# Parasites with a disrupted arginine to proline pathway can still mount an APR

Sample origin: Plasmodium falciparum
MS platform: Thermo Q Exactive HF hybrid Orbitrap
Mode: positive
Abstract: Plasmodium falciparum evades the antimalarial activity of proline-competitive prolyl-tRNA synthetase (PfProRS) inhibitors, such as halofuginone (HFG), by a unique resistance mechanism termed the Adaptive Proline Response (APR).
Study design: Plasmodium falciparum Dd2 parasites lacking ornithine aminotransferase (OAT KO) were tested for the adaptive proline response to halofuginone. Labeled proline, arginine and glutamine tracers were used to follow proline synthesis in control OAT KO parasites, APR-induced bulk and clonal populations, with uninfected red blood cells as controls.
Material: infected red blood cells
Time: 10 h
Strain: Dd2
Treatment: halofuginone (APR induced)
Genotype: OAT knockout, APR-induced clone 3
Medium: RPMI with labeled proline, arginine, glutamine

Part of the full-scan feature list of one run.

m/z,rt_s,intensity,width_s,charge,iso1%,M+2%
172.133,372,6.4e5,4,-,-,-
187.225,373,2.5e6,1,-,-,-
158.027,373,1.7e6,3,-,-,-
455.188,373,1.4e6,3,1,18,3
187.225,373,2.5e6,2,-,-,-
228.098,373,5.8e5,4,1,9,-
158.027,373,1.5e6,2,-,-,-
250.080,373,8.9e5,5,1,12,-
195.088,374,8.5e5,2,-,-,-
144.982,374,1.9e6,2,-,-,-
146.980,374,1.0e6,2,-,-,-
131.162,374,5.6e5,2,1,5,-
112.051,374,3.3e6,2,-,-,-
187.225,374,2.4e6,2,-,-,-
124.087,374,2.2e6,2,-,-,-
118.065,375,6.6e5,7,-,-,-
74.096,375,1.4e6,5,-,-,-
216.085,376,9.7e5,3,-,-,-
141.000,376,6.0e5,1,-,-,-
144.982,376,3.2e6,7,1,5,46
235.180,376,9.6e5,2,-,-,-
195.088,376,8.4e5,3,-,-,-
172.133,376,6.5e5,28,-,-,-
141.000,377,5.2e5,2,-,-,-
127.073,377,5.1e5,6,-,-,-
235.180,379,1.3e6,5,1,15,-
74.096,379,1.5e6,4,-,-,-
127.073,379,4.9e5,2,-,-,-
124.087,379,2.3e6,5,-,-,-
195.088,379,8.6e5,3,-,-,-
102.128,379,6.2e5,12,-,-,-
100.076,379,2.9e6,2,-,-,-
158.027,380,1.6e6,2,-,-,-
100.076,381,3.1e6,1,-,-,-
502.293,381,5.2e5,3,1,28,5
124.087,381,2.2e6,2,-,-,-
158.027,382,1.8e6,3,-,-,-
216.085,382,1.1e6,11,-,-,-
141.000,382,6.8e5,5,-,-,-
118.065,382,5.9e5,2,-,-,-
100.076,382,3.2e6,2,-,-,-
130.159,383,2.2e6,5,-,-,-
74.096,383,1.5e6,4,-,-,-
170.081,383,7.0e5,11,1,11,-
236.114,383,9.2e5,19,1,11,-
102.128,383,8.2e5,8,-,-,-
146.980,383,6.9e5,2,-,-,-
165.114,384,5.2e5,2,-,-,-
100.076,384,3.0e6,1,-,-,-
187.225,384,1.8e6,1,-,-,-
195.088,385,8.5e5,6,-,-,-
146.980,385,7.2e5,2,-,-,-
118.065,386,6.4e5,2,-,-,-
144.982,387,1.5e6,7,-,-,-
195.088,387,8.5e5,2,-,-,-
194.115,387,6.6e5,15,1,12,-
100.076,387,3.1e6,2,-,-,-
124.087,387,2.3e6,2,-,-,-
143.118,387,8.3e5,3,-,-,-
158.027,387,1.6e6,3,-,-,-
141.000,387,5.7e5,10,-,-,-
118.065,387,5.7e5,5,-,-,-
158.027,388,1.6e6,2,-,-,-
143.118,389,9.2e5,1,-,-,-
203.053,389,8.1e5,4,1,7,-
195.088,389,7.7e5,2,-,-,-
199.189,389,5.4e5,2,-,-,-
100.076,390,2.9e6,3,-,-,-
216.085,390,8.0e5,2,-,-,-
293.084,390,4.5e5,9,1,12,-
130.159,390,1.4e6,3,-,-,-
195.036,390,5.2e5,1,-,-,-
100.076,390,3.0e6,1,-,-,-
124.087,391,2.5e6,1,-,-,-
141.959,391,1.4e6,4,1,3,-
182.985,391,1.3e6,2,-,-,-
143.118,391,1.1e6,2,-,-,-
195.088,391,7.5e5,1,-,-,-
156.138,391,1.3e6,9,-,-,-
102.128,391,8.3e5,6,-,-,-
195.036,392,1.6e6,2,-,-,-
216.085,392,8.7e5,2,-,-,-
172.956,392,5.3e5,2,-,-,-
195.088,392,7.6e5,1,-,-,-
146.980,392,6.2e5,5,-,-,-
385.378,392,4.3e5,4,1,29,-
158.027,393,1.6e6,7,-,-,-
130.159,393,1.3e6,2,-,-,-
216.085,393,9.6e5,6,-,-,-
118.065,393,6.4e5,2,-,-,-
100.076,393,3.1e6,1,-,-,-
74.096,393,1.6e6,2,-,-,-
165.114,393,1.5e6,10,-,-,-
118.065,394,5.9e5,2,-,-,-
195.036,394,3.5e6,2,-,-,-
195.088,394,8.0e5,2,-,-,-
100.076,394,3.0e6,1,-,-,-
171.149,394,2.3e6,8,1,10,-
143.118,394,1.4e6,3,-,-,-
197.173,395,4.1e5,15,-,-,-
100.076,395,3.1e6,1,-,-,-
187.225,395,1.7e6,4,-,-,-
102.128,395,9.0e5,3,-,-,-
144.982,395,1.3e6,4,-,-,-
100.112,395,7.6e5,4,1,7,-
195.088,396,7.7e5,3,-,-,-
187.225,396,1.5e6,1,-,-,-
118.065,396,5.7e5,2,-,-,-
100.076,397,3.0e6,2,-,-,-
143.118,397,1.5e6,3,1,8,-
74.096,397,1.9e6,3,1,5,-
100.112,397,8.0e5,1,-,-,-
116.107,397,4.4e5,13,-,-,-
100.076,397,3.0e6,2,-,-,-
158.027,397,1.5e6,6,-,-,-
101.071,397,1.2e6,6,1,5,-
141.000,397,5.3e5,10,-,-,-
118.065,398,5.7e5,3,-,-,-
74.096,398,1.9e6,5,-,-,-
146.980,398,4.4e5,5,-,-,-
155.154,398,4.3e5,6,-,-,-
187.225,398,1.5e6,4,-,-,-
102.128,398,1.2e6,3,-,-,-
100.076,399,2.8e6,1,-,-,-
101.071,399,1.3e6,1,-,-,-
144.982,400,6.9e5,1,-,-,-
288.289,400,1.2e6,5,-,-,-
101.071,400,1.1e6,4,-,-,-
182.985,400,5.8e5,2,-,-,-
766.573,400,1.4e6,3,1,52,10
165.114,400,8.0e5,2,-,-,-
114.066,401,7.5e5,4,1,5,-
794.605,401,5.3e5,5,1,55,-
140.143,401,6.4e5,4,-,-,-
86.951,401,4.6e5,1,-,-,-
102.128,401,1.9e6,3,-,-,-
796.584,401,8.1e5,4,1,54,-
216.085,401,8.6e5,4,-,-,-
187.225,402,1.0e6,5,-,-,-
86.951,402,7.3e5,1,-,-,-
205.097,402,7.0e5,1,-,-,-
87.622,402,5.5e5,1,-,-,-
86.951,402,6.9e5,3,-,-,-
794.568,402,5.4e5,4,1,50,-
768.589,403,9.7e5,3,1,50,29
205.097,403,1.0e6,2,-,-,-
86.951,403,6.9e5,3,-,-,-
188.071,403,6.1e5,4,1,15,-
744.590,403,1.4e6,3,1,52,12
140.143,403,4.6e5,2,-,-,-
87.398,404,1.7e6,4,-,-,-
87.623,404,1.6e6,3,-,-,-
87.623,404,8.2e5,1,-,-,-
742.574,404,1.2e6,3,1,51,-
87.734,404,1.0e6,3,-,-,-
429.376,404,8.6e5,3,-,-,-
87.510,404,8.4e5,4,-,-,-
87.174,404,7.9e5,2,-,-,-
87.735,404,6.1e5,3,-,-,-
197.152,404,6.1e5,3,-,-,-
87.511,404,5.1e5,3,-,-,-
196.648,404,4.5e5,4,1,14,-
87.622,404,2.2e6,4,-,-,-
102.128,404,1.3e6,2,1,12,-
87.399,404,1.2e6,3,-,-,-
87.399,404,7.7e5,1,-,-,-
74.096,404,7.3e5,3,-,-,-
428.373,405,3.1e6,3,-,-,-
84.508,405,2.0e6,1,-,-,-
730.574,405,5.8e5,3,-,-,-
102.128,405,9.0e5,4,-,-,-
760.615,406,8.0e5,6,-,-,-
763.593,406,3.3e6,2,-,-,-
84.620,406,1.9e6,3,-,-,-
190.146,406,1.6e6,4,2,13,-
190.395,406,7.8e5,4,-,-,-
84.731,406,7.0e5,4,-,-,-
190.398,406,5.5e5,4,-,-,-
770.568,406,8.5e5,5,1,51,-
84.284,407,1.6e6,4,-,-,-
84.619,408,2.8e6,2,-,-,-
84.284,408,1.8e6,4,-,-,-
190.144,408,1.7e6,2,-,-,-
84.285,408,1.2e6,2,-,-,-
84.732,408,8.5e5,4,-,-,-
84.395,408,8.0e5,4,-,-,-
189.640,408,5.0e5,4,-,-,-
184.073,408,2.9e6,9,-,-,-
81.617,408,7.0e5,1,-,-,-
761.619,408,6.2e5,4,-,-,-
74.096,409,6.9e5,3,-,-,-
158.027,409,1.4e6,4,-,-,-
198.185,409,2.9e6,2,-,-,-
744.554,410,2.5e6,4,1,47,-
81.506,410,4.7e5,3,-,-,-
81.393,410,1.4e6,4,-,-,-
81.505,410,6.4e5,3,-,-,-
754.536,410,1.4e6,6,1,45,-
81.617,410,2.6e6,3,-,-,-
718.538,410,2.4e6,3,1,45,-
